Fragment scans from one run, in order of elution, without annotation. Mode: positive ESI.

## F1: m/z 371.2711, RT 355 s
strong (>30%): 145.1053 147.1210 159.1201 199.1505 325.2555
medium (5-30%): 133.1058 161.1377 193.0531 213.1668 307.2431

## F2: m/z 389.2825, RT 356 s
strong (>30%): 145.1050 147.1207 199.1516 213.1666 309.2594 325.2547 353.2491
medium (5-30%): 161.1364 307.2442 326.2588

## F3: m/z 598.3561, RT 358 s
strong (>30%): 162.0587 190.0529 208.0638 355.2652
medium (5-30%): 146.0634 163.0616 209.0677 337.2547 356.2686 462.2658

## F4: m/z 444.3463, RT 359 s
strong (>30%): 85.0331 149.0996 151.0804 191.1099 287.2241
medium (5-30%): 109.1058 144.1034 149.1370 189.1316 325.2385

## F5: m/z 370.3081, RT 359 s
strong (>30%): 85.0333 268.2662
medium (5-30%): 109.1058 121.1061 144.1053 145.1069 147.1202 269.2708 311.2274 355.2652

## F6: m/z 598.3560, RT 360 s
strong (>30%): 146.0638 162.0589 190.0535 208.0641 297.1268 355.2653
medium (5-30%): 209.0671 311.1418 356.2689 462.2682

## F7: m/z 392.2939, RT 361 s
strong (>30%): 85.0334
medium (5-30%): 119.0897 133.1051 144.1051 147.1208 183.0675 203.1832 309.2600 333.2099 355.2684

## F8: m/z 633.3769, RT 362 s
strong (>30%): 85.0335 119.0898 130.0906 131.0901 144.1063 164.0415 183.0685 274.1133 411.2581 563.3738

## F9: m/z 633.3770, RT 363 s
strong (>30%): 85.0335 122.0307 130.0905 144.1052 274.1132 411.2577 563.3792
medium (5-30%): 117.0745 145.1051 183.0682

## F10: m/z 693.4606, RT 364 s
strong (>30%): 621.4197
medium (5-30%): 131.0745 622.4237 623.4247

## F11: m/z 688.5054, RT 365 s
strong (>30%): 131.0743
medium (5-30%): 103.0798 117.0946 132.0771 175.1360 189.1163 621.4172
weak (<5%): 233.1797 247.1571 622.4252

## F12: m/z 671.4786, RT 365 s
strong (>30%): 131.0740
medium (5-30%): 103.0791 117.0949 132.0771 175.1359 189.1172
weak (<5%): 99.0842 161.1232 305.2083 357.2838

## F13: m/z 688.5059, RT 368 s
strong (>30%): 131.0740
medium (5-30%): 103.0800 117.0966 132.0777 175.1360 189.1167 247.1564 357.2785 621.4215
weak (<5%): 305.2015

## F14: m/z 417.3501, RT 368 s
strong (>30%): 357.2829 415.2844
medium (5-30%): 121.1060 133.1049 135.1203 147.1212 156.0815 161.1356 215.1832 399.3275

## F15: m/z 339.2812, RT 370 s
strong (>30%): 321.2603
medium (5-30%): 121.1056 133.1045 145.1048 149.1384 159.1210 173.1358 227.1845 241.1977 322.2653

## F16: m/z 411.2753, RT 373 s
strong (>30%): 135.1203 147.1203 161.1348 243.2139 244.2185 355.2663 357.2823
medium (5-30%): 133.1046 201.1662 358.2819

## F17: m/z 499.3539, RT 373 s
strong (>30%): 497.3242
medium (5-30%): 145.1070 149.0991 189.1327 195.0061 225.1666 357.2830 358.2840 462.2666 479.3118

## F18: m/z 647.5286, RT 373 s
strong (>30%): 279.2355
medium (5-30%): 95.0907 109.1051 243.2146 261.2247 280.2368 297.2447 298.2513 357.2827
weak (<5%): 123.1225

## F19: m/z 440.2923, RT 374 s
strong (>30%): 299.2612
medium (5-30%): 95.0902 107.0901 145.1043 149.1005 175.1212 268.2671 300.2651 437.3487 438.3549

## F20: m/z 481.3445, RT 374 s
strong (>30%): 306.2822 307.2859
medium (5-30%): 149.1000 184.0766 397.2757
weak (<5%): 189.1315 191.1087 308.2838 313.2156 398.2738

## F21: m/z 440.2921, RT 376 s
strong (>30%): 299.2606
medium (5-30%): 83.0916 121.1036 123.1197 147.1221 149.0997 151.0800 159.1185 268.2662 300.2645

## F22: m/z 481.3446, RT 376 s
strong (>30%): 184.0768 306.2825 397.2720
medium (5-30%): 86.1008 149.1000 149.1377 189.1295 307.2861 313.2189 398.2775

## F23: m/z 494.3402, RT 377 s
strong (>30%): 184.0764
medium (5-30%): 104.1113 149.0994 185.0803 476.3079
weak (<5%): 86.1009 125.0029 165.0957 189.1308 311.2582

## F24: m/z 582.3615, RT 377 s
strong (>30%): 146.0638 174.0587 192.0688 355.2659
medium (5-30%): 147.0673 175.0626 193.0729 356.2686
weak (<5%): 245.1567 247.1727

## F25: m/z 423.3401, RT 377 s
strong (>30%): 149.0999
medium (5-30%): 107.0885 123.0470 137.0632 150.1044 189.1319 203.1481 324.3662 389.3075
weak (<5%): 121.1056

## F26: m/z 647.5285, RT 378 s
strong (>30%): 279.2346 297.2452
medium (5-30%): 95.0908 109.1057 123.1199 135.1210 147.1214 243.2130 261.2248 280.2399

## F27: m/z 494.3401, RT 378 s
strong (>30%): 184.0765
medium (5-30%): 86.1021 104.1111 125.0052 149.1016 185.0802 189.1315 311.2606 333.2421 476.3224

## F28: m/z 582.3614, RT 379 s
strong (>30%): 146.0638 174.0585 192.0686 355.2655
medium (5-30%): 147.0664 175.0624 193.0713 356.2682
weak (<5%): 245.1562 337.2556

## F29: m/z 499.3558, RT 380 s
strong (>30%): 497.3229
medium (5-30%): 333.2430 497.8046
weak (<5%): 149.1008 337.2566 407.2743 461.2919 462.2955 479.3148 496.3257

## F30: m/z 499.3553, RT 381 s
strong (>30%): 497.3186
medium (5-30%): 333.2411 461.2932 461.7983 462.2727 479.3128 497.8080
weak (<5%): 126.0266 149.1020 480.3110

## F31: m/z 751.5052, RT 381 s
strong (>30%): 679.4601 680.4691
medium (5-30%): 131.0737 132.0788

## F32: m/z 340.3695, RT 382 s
strong (>30%): 95.0907 109.1048 123.0468 124.0541 155.1465 186.2200 200.2023
medium (5-30%): 135.1189

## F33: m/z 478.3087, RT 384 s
strong (>30%): 337.2764
medium (5-30%): 104.1120 123.1194 135.1213 149.0989 184.0784 306.2823 307.2848 338.2788 475.2943

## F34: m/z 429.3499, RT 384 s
strong (>30%): 159.1206 411.3268
medium (5-30%): 145.1051 147.1207 173.1371 213.1655 255.2119 303.2347 317.2496 412.3313

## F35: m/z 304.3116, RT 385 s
strong (>30%): 91.0589 212.2406
medium (5-30%): 213.2440
weak (<5%): 92.0625

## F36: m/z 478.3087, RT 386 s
strong (>30%): 184.0780 337.2760
medium (5-30%): 95.0907 104.1109 109.1065 121.1056 125.0039 149.0993 306.2825 338.2776

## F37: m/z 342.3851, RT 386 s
strong (>30%): 155.1468 340.3601
medium (5-30%): 99.0852 156.1516 186.2256
weak (<5%): 71.0932 81.0769 95.0920

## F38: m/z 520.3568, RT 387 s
strong (>30%): 184.0769
medium (5-30%): 104.1114 125.0039 185.0800
weak (<5%): 86.1011 258.1129 337.2759 502.3310

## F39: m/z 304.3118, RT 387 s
strong (>30%): 91.0586 212.2404
medium (5-30%): 92.0624 213.2435
weak (<5%): 120.1002 121.1071 173.1367

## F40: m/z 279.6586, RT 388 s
strong (>30%): 104.1116 184.0769
medium (5-30%): 112.9950 125.0050 136.9347 154.9459 162.9507 180.9600 198.9718 216.9820

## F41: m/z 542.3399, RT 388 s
strong (>30%): 104.1113 184.0770 483.2497
medium (5-30%): 86.1014 125.0035 146.9851 337.2758 484.2524
weak (<5%): 502.3311 526.3269

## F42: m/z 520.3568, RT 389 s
strong (>30%): 184.0770
medium (5-30%): 86.1011 104.1115 125.0038 185.0799
weak (<5%): 258.1128 337.2759 502.3311

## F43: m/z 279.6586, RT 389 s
strong (>30%): 104.1112 184.0776
medium (5-30%): 86.1015 125.0033 131.0055 154.9463 172.9572 180.9593 198.9715 228.9811

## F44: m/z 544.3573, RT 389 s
strong (>30%): 104.1115 184.0769 483.2495
medium (5-30%): 86.1019 125.0039 146.9851 185.0817 337.2744 484.2544 542.3180

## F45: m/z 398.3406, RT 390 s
strong (>30%): 85.0335
medium (5-30%): 107.0906 144.1063 145.1053 149.1360 159.1206 161.1353 163.1528 255.1588 339.2562

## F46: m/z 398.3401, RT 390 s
strong (>30%): 85.0334
medium (5-30%): 81.0755 121.1060 133.1060 144.1071 147.1199 149.0997 149.1372 161.1394 339.2566

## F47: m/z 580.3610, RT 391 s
strong (>30%): 162.0260 179.0517 233.0633 308.0948
medium (5-30%): 81.0767 109.1063 121.1044 130.0531 137.1360 149.1360

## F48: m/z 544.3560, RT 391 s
strong (>30%): 104.1118 184.0762 421.1252 483.2516
medium (5-30%): 125.0037 146.9869 337.2752 422.1269 484.2519 542.3081

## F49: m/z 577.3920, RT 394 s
strong (>30%): 141.0222 257.1928 383.3337 384.3382 401.3436
medium (5-30%): 109.0694 159.0323 271.2083 365.3232 402.3485

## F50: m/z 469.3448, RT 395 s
strong (>30%): 85.0326 131.0757 149.1001 150.1051 189.1338 467.3194
medium (5-30%): 103.0791 147.1197 151.0810 155.0149

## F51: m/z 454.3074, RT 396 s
strong (>30%): 313.2766
medium (5-30%): 98.9883 109.1063 147.1229 149.0997 155.0136 239.2388 282.2823 314.2805 452.4196

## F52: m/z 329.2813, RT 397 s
strong (>30%): 81.0750 93.0745 95.0900 107.0891 109.1052 119.0895 121.1050 135.1211
medium (5-30%): 149.1364 279.2344

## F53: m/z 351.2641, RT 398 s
strong (>30%): 123.0476
medium (5-30%): 124.0516 305.2503 333.2447
weak (<5%): 107.0891 111.0488 137.0625 149.0623 163.0787 334.2453

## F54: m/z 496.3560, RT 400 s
strong (>30%): 184.0771
medium (5-30%): 86.1014 104.1114 125.0042 185.0802
weak (<5%): 258.1133 313.2769 478.3311

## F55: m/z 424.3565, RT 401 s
strong (>30%): 85.0334
medium (5-30%): 95.0903 105.0743 119.0888 122.0295 133.1043 144.1069 147.1199 149.1001 189.1664

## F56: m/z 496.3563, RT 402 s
strong (>30%): 184.0768
medium (5-30%): 104.1114 125.0036 185.0799
weak (<5%): 86.1015 258.1131 313.2775 478.3306

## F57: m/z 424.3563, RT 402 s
strong (>30%): 85.0325 149.0995
medium (5-30%): 123.1205 133.1047 149.1364 175.1170 189.1318 189.1685 335.1955 353.2005

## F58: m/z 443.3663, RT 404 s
strong (>30%): 149.1004 189.1312
medium (5-30%): 145.1057 147.1218 150.1024 165.0949 175.1158 203.1470 423.3261 425.3420

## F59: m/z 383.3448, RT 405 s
strong (>30%): 81.0753 105.0741 107.0901 133.1048 145.1051 147.1209 157.1056 159.1208 161.1364 365.3226

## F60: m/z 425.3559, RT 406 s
strong (>30%): 149.0999 189.1310
medium (5-30%): 85.0318 121.1062 133.1070 145.1038 150.1041 175.1156 190.1338 203.1474

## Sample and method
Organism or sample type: Mus musculus
Instrument: impact
Preparation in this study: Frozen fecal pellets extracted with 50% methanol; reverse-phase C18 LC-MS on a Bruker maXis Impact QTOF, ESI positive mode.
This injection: infection phase: post; health: healthy; extract: 50% methanol; method: LC-MS C18 positive ESI, maXis Impact; material: feces; latitude and longitude as deposited: 32.84 N, 117.26 W; treatment: uninfected control; time: day 49 post-infection
Keywords: Chagas, fecal, Trypanosoma cruzi
